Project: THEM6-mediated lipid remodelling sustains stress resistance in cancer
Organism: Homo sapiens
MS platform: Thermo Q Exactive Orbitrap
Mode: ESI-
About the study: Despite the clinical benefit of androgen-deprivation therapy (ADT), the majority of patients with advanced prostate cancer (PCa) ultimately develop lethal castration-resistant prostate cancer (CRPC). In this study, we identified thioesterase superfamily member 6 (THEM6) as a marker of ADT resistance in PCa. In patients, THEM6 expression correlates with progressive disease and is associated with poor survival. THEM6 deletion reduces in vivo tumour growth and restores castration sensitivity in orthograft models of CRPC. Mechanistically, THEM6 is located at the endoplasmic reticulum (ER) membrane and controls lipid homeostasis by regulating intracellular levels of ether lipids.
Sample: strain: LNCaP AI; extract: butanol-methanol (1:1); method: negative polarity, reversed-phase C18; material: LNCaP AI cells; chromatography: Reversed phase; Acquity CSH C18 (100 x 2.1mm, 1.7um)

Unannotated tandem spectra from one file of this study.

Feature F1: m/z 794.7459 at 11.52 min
# tall, over 30%
96.9695; 464.7907; 526.7418; 544.7567; 562.7680; 598.7917
# medium, 5 to 30%
65.0566; 96.8555; 176.9369; 304.0721; 438.4114

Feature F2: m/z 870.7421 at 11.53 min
# tall, over 30%
96.9694; 442.8086; 460.8184; 478.8299; 576.8041
# medium, 5 to 30%
98.0045; 167.9927; 176.9363; 194.9475; 269.7181; 558.7968; 688.2374

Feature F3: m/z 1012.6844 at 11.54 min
# tall, over 30%
84.9821; 96.9695; 104.8543; 147.8596; 531.1136

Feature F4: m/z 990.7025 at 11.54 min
# tall, over 30%
96.9693; 544.7531; 583.2657; 588.7004; 598.7872
# medium, 5 to 30%
111.0418; 117.0675; 538.2136

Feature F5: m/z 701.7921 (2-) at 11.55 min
# tall, over 30%
96.9696; 176.9361; 194.9470; 718.7502
# medium, 5 to 30%
117.8898; 216.9282; 235.0874; 349.6674; 409.5179; 456.1196; 545.9095; 610.4738; 665.6674; 682.7357

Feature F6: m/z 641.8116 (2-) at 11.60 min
# tall, over 30%
96.9698; 176.9355; 194.9467; 598.7916; 696.7692
# medium, 5 to 30%
216.9282; 222.2923; 335.0334; 431.2960; 482.8065; 526.7506; 544.7565; 562.7652; 580.7806

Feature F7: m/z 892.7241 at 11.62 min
# tall, over 30%
96.9695; 544.7567; 562.7615; 580.7774; 598.7867
# medium, 5 to 30%
134.9099; 194.9468; 242.7415; 262.0669; 319.3868

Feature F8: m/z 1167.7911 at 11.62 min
# tall, over 30%
152.9960
# medium, 5 to 30%
89.0054; 128.8858; 136.9321; 194.9467; 258.8959; 267.8036; 281.2494; 283.2641; 1113.0892; 1167.7930

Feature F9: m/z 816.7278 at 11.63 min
# tall, over 30%
65.9934; 96.9694; 389.0570; 398.8617; 505.9937; 566.7410

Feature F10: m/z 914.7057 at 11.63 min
# tall, over 30%
96.9697; 198.9201; 465.8245; 568.0123
# medium, 5 to 30%
64.8887; 417.2330; 506.6765

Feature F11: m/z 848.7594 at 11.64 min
# tall, over 30%
96.9697; 194.9471; 420.8256; 438.8391; 456.8472
# medium, 5 to 30%
63.9412; 153.1265; 173.8850; 328.7303

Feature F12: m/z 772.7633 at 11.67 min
# tall, over 30%
96.9694; 424.7976; 442.8091; 460.8169; 478.8257
# medium, 5 to 30%
176.9367; 194.9473; 225.8838; 245.7217; 521.2829; 522.7779; 558.7940; 576.8089; 610.5045

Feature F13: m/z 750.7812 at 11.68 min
# tall, over 30%
96.9696; 194.9469; 420.8265; 438.8360; 456.8480
# medium, 5 to 30%
83.9191; 176.9367; 216.9286; 318.8757; 402.8154; 406.1786; 496.5460; 605.8546; 677.6829

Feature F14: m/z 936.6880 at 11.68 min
# tall, over 30%
96.9687; 131.0397; 194.9475; 267.2835; 317.6601; 324.0700; 366.2379; 446.9197; 522.9604; 635.1046; 668.6840

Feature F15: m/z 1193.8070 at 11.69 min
# tall, over 30%
152.9957; 281.2492; 435.2530; 1193.8004
# medium, 5 to 30%
96.9697; 127.0631; 194.9472; 283.2642; 419.2591; 598.3167; 599.6218; 701.5175; 790.5702; 1191.3116

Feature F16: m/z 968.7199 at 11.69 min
# tall, over 30%
96.9697; 194.9481; 478.8238; 576.8082
# medium, 5 to 30%
74.9035; 133.1704; 256.0410; 340.2428; 383.2204; 460.8174; 585.0964; 894.7248

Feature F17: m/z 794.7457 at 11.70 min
# tall, over 30%
96.9697; 176.9360; 464.7855; 526.7441; 544.7574; 562.7662; 580.7785; 767.5461; 782.1019
# medium, 5 to 30%
160.0413; 258.2255; 354.9947; 507.4700

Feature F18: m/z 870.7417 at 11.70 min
# tall, over 30%
96.9697; 176.9359; 194.9466; 442.8105; 460.8189; 478.8302; 558.7899; 576.8064; 654.8232
# medium, 5 to 30%
219.0598; 356.2664; 375.9310; 400.0388; 422.4857

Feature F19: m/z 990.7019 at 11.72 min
# tall, over 30%
87.0238; 96.9697; 138.0079; 144.9880; 163.1796; 176.9354; 194.9471; 539.8976; 696.7724; 700.8067; 766.2171

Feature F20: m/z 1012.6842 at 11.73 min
# tall, over 30%
78.9589; 96.9696; 146.1224; 170.1093; 187.0621; 348.2657; 369.7939; 525.6691; 716.1868

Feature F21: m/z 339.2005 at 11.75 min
# tall, over 30%
339.1997
# short, up to 5%
73.0135; 156.9097; 200.9214; 239.2399; 263.0352; 267.2098

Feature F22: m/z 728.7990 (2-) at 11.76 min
# tall, over 30%
194.9470; 336.8867; 576.8053
# medium, 5 to 30%
117.1624; 129.4148; 176.9355; 188.4775; 303.1101; 303.4122; 318.8766; 324.6147; 413.4749; 434.8625; 1107.0530

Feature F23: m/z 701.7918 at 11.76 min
# tall, over 30%
96.9696; 176.9361; 194.9466
# medium, 5 to 30%
75.8931; 78.9589; 216.9290; 586.5863

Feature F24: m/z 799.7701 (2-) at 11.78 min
# tall, over 30%
194.9465; 718.7446; 816.7268
# medium, 5 to 30%
122.4384; 154.4387; 161.8100; 163.9097; 176.9361; 281.0890; 421.1147; 503.6575; 536.0037; 700.7365; 852.2582

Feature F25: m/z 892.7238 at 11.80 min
# tall, over 30%
96.9697; 526.7462; 544.7570; 562.7702; 580.7726; 598.7892
# medium, 5 to 30%
73.0318; 176.9366; 458.7668; 464.9081

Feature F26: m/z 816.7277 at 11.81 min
# tall, over 30%
78.9589; 96.9697; 115.8540; 166.9867; 268.0990; 304.0142; 472.4973; 490.8179; 584.7480

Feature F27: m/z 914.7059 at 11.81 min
# tall, over 30%
66.0423; 96.9701; 216.9284; 351.2554; 528.8945; 566.7403; 581.0903; 700.7418; 849.4059

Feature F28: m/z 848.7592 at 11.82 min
# tall, over 30%
96.9697; 194.9469; 420.8255; 456.8464
# medium, 5 to 30%
70.9429; 74.9400; 137.9237; 143.0328; 176.9364; 177.0405; 273.7687; 339.7316; 357.7878; 438.8346

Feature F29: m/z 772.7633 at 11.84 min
# tall, over 30%
96.9697; 176.9362; 194.9464; 424.7955; 442.8076; 460.8195; 478.8274; 522.7774
# medium, 5 to 30%
76.9372; 216.9286; 258.9436; 269.7557; 383.1860; 576.8035

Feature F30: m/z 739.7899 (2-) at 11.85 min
# tall, over 30%
176.9359; 194.9469; 598.7846; 696.7689
# medium, 5 to 30%
107.7932; 124.3773; 153.4799; 158.6487; 238.2915; 281.0355; 637.0955; 877.3920

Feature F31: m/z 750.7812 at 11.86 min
# tall, over 30%
96.9696; 194.9467; 216.9281; 420.8236; 438.8367; 456.8456
# medium, 5 to 30%
78.9587; 141.1571; 176.9361; 198.9182; 232.8802; 318.8769; 336.8892; 402.8162

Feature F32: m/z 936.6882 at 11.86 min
# tall, over 30%
69.8993; 78.9590; 92.0625; 96.9695; 103.9288; 498.4616

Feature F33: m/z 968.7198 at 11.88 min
# tall, over 30%
96.9698; 194.9465; 576.8064
# medium, 5 to 30%
119.8462; 230.0804; 248.2633; 308.9685; 315.2003; 460.8174; 478.8287; 541.5090; 702.1057; 770.3596; 809.6893

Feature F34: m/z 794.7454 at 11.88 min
# tall, over 30%
96.9700; 194.9455; 509.5916; 526.7460; 544.7561; 562.7643; 580.7790
# medium, 5 to 30%
83.0399; 182.0162; 288.0464; 307.6707; 464.7889; 669.8932; 706.8600

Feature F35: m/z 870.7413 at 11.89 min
# tall, over 30%
96.9696; 194.9465; 442.8062; 460.8176; 478.8306; 576.8052
# medium, 5 to 30%
212.1036; 214.0733; 558.8010; 810.2551

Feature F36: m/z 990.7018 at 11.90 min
# tall, over 30%
96.9700; 544.7516; 553.0073; 562.7670; 580.7740; 598.7950; 621.1268; 674.9700
# medium, 5 to 30%
78.9588; 116.0230; 382.4549

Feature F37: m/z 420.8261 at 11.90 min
# tall, over 30%
80.9649
# medium, 5 to 30%
59.8351; 129.9895; 161.3556; 167.9126; 179.7070

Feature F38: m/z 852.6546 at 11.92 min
# tall, over 30%
305.2491; 367.3576
# medium, 5 to 30%
96.9698; 110.0005; 199.9273; 447.1528; 531.5719

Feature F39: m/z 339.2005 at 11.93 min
# tall, over 30%
339.2000
# short, up to 5%
92.0593; 96.9695; 141.9390; 200.9224; 218.9332

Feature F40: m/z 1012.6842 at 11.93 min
# tall, over 30%
78.9589; 87.8696; 194.9443; 224.1197; 227.1515; 517.9769; 584.7487; 602.7573; 790.8987

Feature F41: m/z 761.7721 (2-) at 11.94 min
# tall, over 30%
176.9359; 194.9466; 838.7021
# medium, 5 to 30%
137.5455; 154.3915; 190.5741; 198.9180; 216.9300; 327.9927; 537.8122; 738.7241; 960.8743; 1483.9884

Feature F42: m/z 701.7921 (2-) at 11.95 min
# tall, over 30%
96.9698; 176.9365; 194.9463; 718.7472
# medium, 5 to 30%
134.1276; 216.9290; 438.7901; 514.0445; 620.7697; 664.7189; 682.7244; 797.1378; 816.7225; 918.1757

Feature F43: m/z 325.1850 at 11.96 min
# tall, over 30%
325.1846
# short, up to 5%
58.0460; 82.9627; 145.1685; 178.9144; 183.0117; 199.0079

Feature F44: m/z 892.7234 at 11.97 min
# tall, over 30%
96.9698; 194.9472; 544.7545; 580.7789; 598.7811
# medium, 5 to 30%
197.0117; 258.3166; 309.2791; 464.7879; 526.1368; 619.5139; 746.8801

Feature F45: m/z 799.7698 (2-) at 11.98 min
# tall, over 30%
176.9357; 194.9467; 718.7515; 816.7240
# medium, 5 to 30%
117.1900; 203.3750; 244.8466; 248.7986; 321.0124; 385.6299; 620.7604; 708.1529; 804.6849; 1139.9945

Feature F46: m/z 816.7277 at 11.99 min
# tall, over 30%
70.9019; 92.1305; 96.9698; 539.7100; 566.7399; 646.6928

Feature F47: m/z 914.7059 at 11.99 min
# tall, over 30%
96.9697; 566.7379; 602.7601; 620.7722; 819.0364; 877.4883

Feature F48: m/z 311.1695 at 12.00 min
# tall, over 30%
311.1690
# short, up to 5%
101.9782; 183.0129

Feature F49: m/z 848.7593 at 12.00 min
# tall, over 30%
96.9695; 194.9466; 456.8486
# medium, 5 to 30%
126.0186; 137.1590; 176.9363; 275.0693; 420.8245; 570.6147; 611.1292

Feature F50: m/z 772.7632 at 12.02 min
# tall, over 30%
96.9695; 194.9471; 424.7981; 442.8076; 460.8179; 478.8275
# medium, 5 to 30%
78.9589; 176.9369; 184.2159; 216.9293; 522.7720; 558.7954; 576.8029; 750.4272

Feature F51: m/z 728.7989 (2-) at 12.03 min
# tall, over 30%
194.9467; 318.8773; 336.8875; 434.8635; 576.8073
# medium, 5 to 30%
113.4185; 176.9359; 204.5054; 280.3303; 288.9904; 300.8645; 812.4719; 949.0847; 1240.5793

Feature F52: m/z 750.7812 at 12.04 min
# tall, over 30%
96.9697; 194.9462; 216.9284; 420.8269; 438.8353; 456.8465
# medium, 5 to 30%
176.9372; 232.1445; 318.8791; 336.8882; 402.8155; 449.3615; 625.0136; 647.9700

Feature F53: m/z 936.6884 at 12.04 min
# tall, over 30%
78.9587; 96.9696; 668.6837; 686.6982
# medium, 5 to 30%
75.0533; 98.0955; 150.8841; 254.2814; 331.3404; 331.3821; 432.3192; 920.9033

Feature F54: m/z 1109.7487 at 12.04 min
# tall, over 30%
281.2487; 1011.7637
# medium, 5 to 30%
255.2323
# short, up to 5%
88.1052; 103.0179; 279.7495; 292.1846

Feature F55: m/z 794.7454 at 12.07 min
# tall, over 30%
78.9587; 96.9698; 216.9283; 482.7984; 526.7437; 544.7557; 562.7677; 580.7795; 598.7899
# medium, 5 to 30%
61.9079; 198.9186; 789.8238

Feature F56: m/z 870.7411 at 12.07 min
# tall, over 30%
96.9696; 176.9365; 194.9470; 442.8076; 460.8173; 478.8275; 522.7651; 576.8066
# medium, 5 to 30%
295.7096; 523.5349; 539.4135; 543.2191; 558.7911

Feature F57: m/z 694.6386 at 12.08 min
# tall, over 30%
392.3883; 648.6318
# medium, 5 to 30%
62.9511; 70.9544; 96.9694; 176.2090; 237.2229; 269.8177; 284.1980; 340.7307; 349.3488; 616.6052; 618.6257; 639.6981

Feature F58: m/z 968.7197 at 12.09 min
# tall, over 30%
72.0534; 85.8900; 96.9694; 101.0059; 194.9469; 197.1876; 320.6540; 460.8203; 478.8275; 576.8063; 832.5439

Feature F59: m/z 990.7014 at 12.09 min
# tall, over 30%
544.7552; 598.7896
# medium, 5 to 30%
144.1114; 194.9469; 297.3714; 299.8786; 562.7661; 580.7686; 961.3184

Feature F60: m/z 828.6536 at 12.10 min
# tall, over 30%
281.2483; 367.3564
# medium, 5 to 30%
77.0557; 91.0108; 96.9698; 324.3756; 645.3509

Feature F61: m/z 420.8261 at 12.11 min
# tall, over 30%
80.9649
# medium, 5 to 30%
232.0357; 304.8838; 344.7739

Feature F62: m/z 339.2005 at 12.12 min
# tall, over 30%
339.1998
# short, up to 5%
62.9729; 96.9697; 98.9739; 183.0147; 302.8692

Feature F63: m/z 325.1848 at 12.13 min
# tall, over 30%
325.1844
# short, up to 5%
152.8892; 183.0126

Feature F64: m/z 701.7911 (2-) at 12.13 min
# tall, over 30%
96.9695; 176.9363; 194.9467; 718.7469
# medium, 5 to 30%
216.9269; 240.8025; 259.9462; 325.3792; 442.8126; 584.7437; 620.7676; 816.7260; 981.3054; 1397.0129

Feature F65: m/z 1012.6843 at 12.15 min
# tall, over 30%
96.9697; 281.2491; 282.2526; 794.5375; 843.9178; 931.1042
# medium, 5 to 30%
100.1302; 198.9209; 307.1962; 627.7443

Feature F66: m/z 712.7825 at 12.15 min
# tall, over 30%
96.9697; 176.9365; 194.9469
# medium, 5 to 30%
56.0757; 78.9587; 619.5296

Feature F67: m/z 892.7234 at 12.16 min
# tall, over 30%
96.9696; 544.7537; 562.7645; 580.7775; 598.7880
# medium, 5 to 30%
64.8883; 85.0892; 90.0718; 96.1130; 176.8102; 194.9455; 216.9294; 600.1616; 684.8219

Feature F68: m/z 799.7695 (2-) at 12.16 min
# tall, over 30%
194.9466; 718.7507; 816.7269
# medium, 5 to 30%
140.6128; 144.1552; 153.2024; 176.9363; 182.7799; 230.3891; 276.0180; 369.8007; 521.9584; 671.8876; 926.5262

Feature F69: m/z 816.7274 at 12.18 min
# tall, over 30%
96.9693; 257.0233; 266.8763; 375.3737; 584.7446; 602.7589; 664.7068

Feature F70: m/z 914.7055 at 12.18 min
# tall, over 30%
96.9695; 584.7429
# medium, 5 to 30%
78.9589; 100.8832; 194.9479; 352.4192; 389.1816; 535.3408; 566.7416; 620.7675; 791.2502

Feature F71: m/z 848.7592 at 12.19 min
# tall, over 30%
194.9468; 456.8427
# medium, 5 to 30%
79.9383; 86.8726; 96.9696; 176.9364; 373.7574; 438.8401

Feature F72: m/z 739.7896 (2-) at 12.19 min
# tall, over 30%
176.9359; 194.9467; 598.7858; 696.7662
# medium, 5 to 30%
102.8817; 212.8005; 314.9064; 400.1358; 576.8177; 675.7686; 1141.0940

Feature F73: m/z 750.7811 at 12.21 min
# tall, over 30%
96.9695; 194.9467; 420.8260; 438.8366; 456.8465
# medium, 5 to 30%
176.9363; 216.9277; 318.8772; 329.9913; 340.8622; 402.8170; 418.4738; 474.3290; 584.2338

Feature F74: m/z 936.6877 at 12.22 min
# tall, over 30%
87.8616; 96.9699; 159.9935; 163.0840; 263.7338; 650.6712; 722.7284

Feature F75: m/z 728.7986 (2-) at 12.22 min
# tall, over 30%
194.9473; 336.8888; 434.8670
# medium, 5 to 30%
102.1885; 176.9362; 216.9279; 226.8023; 318.8753; 361.8354; 370.8752; 540.4481; 544.3640; 576.8082; 1126.7461

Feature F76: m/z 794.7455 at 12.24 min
# tall, over 30%
96.9697; 176.9366; 526.7418; 544.7542; 562.7661; 580.7802
# medium, 5 to 30%
216.9297; 246.8296; 355.8155; 442.8084; 464.7951; 500.8131; 598.7880; 641.3266

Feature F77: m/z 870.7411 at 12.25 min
# tall, over 30%
96.9698; 176.9350; 194.9469; 442.8092; 460.8175; 478.8276; 576.8072; 661.2849
# medium, 5 to 30%
69.9529; 114.0472; 119.8358; 592.6688; 596.3117

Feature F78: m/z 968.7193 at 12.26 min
# tall, over 30%
96.9697; 176.9359; 194.9465; 460.8205; 478.8262; 576.8063
# medium, 5 to 30%
85.0982; 101.0298; 102.0609; 192.9262; 257.9480; 695.6081; 705.4860; 825.8076

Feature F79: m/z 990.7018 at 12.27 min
# tall, over 30%
544.7558; 580.7794; 598.7877; 940.3959
# medium, 5 to 30%
70.9737; 244.8517; 644.2516

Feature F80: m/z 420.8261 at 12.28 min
# tall, over 30%
80.9650
# medium, 5 to 30%
53.0162; 75.0447; 147.0795

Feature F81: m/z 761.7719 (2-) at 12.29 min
# tall, over 30%
176.9364; 194.9466; 838.7085
# medium, 5 to 30%
125.4570; 170.5521; 179.9922; 198.9175; 246.6716; 266.6053; 685.7227; 686.7009; 688.6750; 704.7031; 740.7242

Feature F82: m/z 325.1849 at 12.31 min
# tall, over 30%
325.1848
# short, up to 5%
83.0034; 87.0557; 147.0023; 183.0121

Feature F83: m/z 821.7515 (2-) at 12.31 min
# tall, over 30%
176.9362; 194.9466; 762.7104; 824.6756; 860.6868; 958.6731
# medium, 5 to 30%
184.1703; 184.5723; 216.9272; 269.1832; 273.2301; 882.2462; 1490.6489

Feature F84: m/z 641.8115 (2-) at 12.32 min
# tall, over 30%
96.9696; 176.9360; 194.9463; 216.9280; 544.7544; 580.7780; 598.7870; 696.7682
# medium, 5 to 30%
91.3173; 314.9054; 336.8852; 476.5099; 526.7455; 562.7711

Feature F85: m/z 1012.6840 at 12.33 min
# tall, over 30%
71.0213; 87.0115; 96.9699; 189.7829; 303.0489; 538.3691; 566.7486; 584.7548; 630.5417; 667.3322; 718.7616; 878.8154; 983.3400; 990.7703

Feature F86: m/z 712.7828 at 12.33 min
# tall, over 30%
96.9696; 176.9359; 194.9465
# medium, 5 to 30%
55.0158; 71.9152; 78.9582; 129.9472; 169.1208; 184.1767; 276.2664; 481.8820; 498.1353; 679.4343

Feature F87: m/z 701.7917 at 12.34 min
# tall, over 30%
96.9695; 176.9361; 194.9467
# medium, 5 to 30%
69.9995; 72.9485; 89.8621; 216.9288; 571.2211

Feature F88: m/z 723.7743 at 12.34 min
# tall, over 30%
96.9697
# medium, 5 to 30%
73.0682; 76.0339; 112.1284; 136.1032; 176.9367; 194.9466; 216.9286; 246.0263; 273.0758

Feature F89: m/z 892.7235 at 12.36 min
# tall, over 30%
96.9696; 526.7419; 544.7542; 580.7729; 598.7876
# medium, 5 to 30%
70.0639; 284.1721; 373.0799; 438.3064; 473.3802

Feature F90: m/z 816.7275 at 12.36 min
# tall, over 30%
66.0047; 78.9589; 96.9696; 132.0594; 548.7251; 566.7372; 618.9310

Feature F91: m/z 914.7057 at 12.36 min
# tall, over 30%
96.9694; 194.9467; 566.7345; 584.7552; 620.7727; 741.7427; 803.0809
# medium, 5 to 30%
216.9288; 515.2809; 601.3254; 682.7336; 863.8252
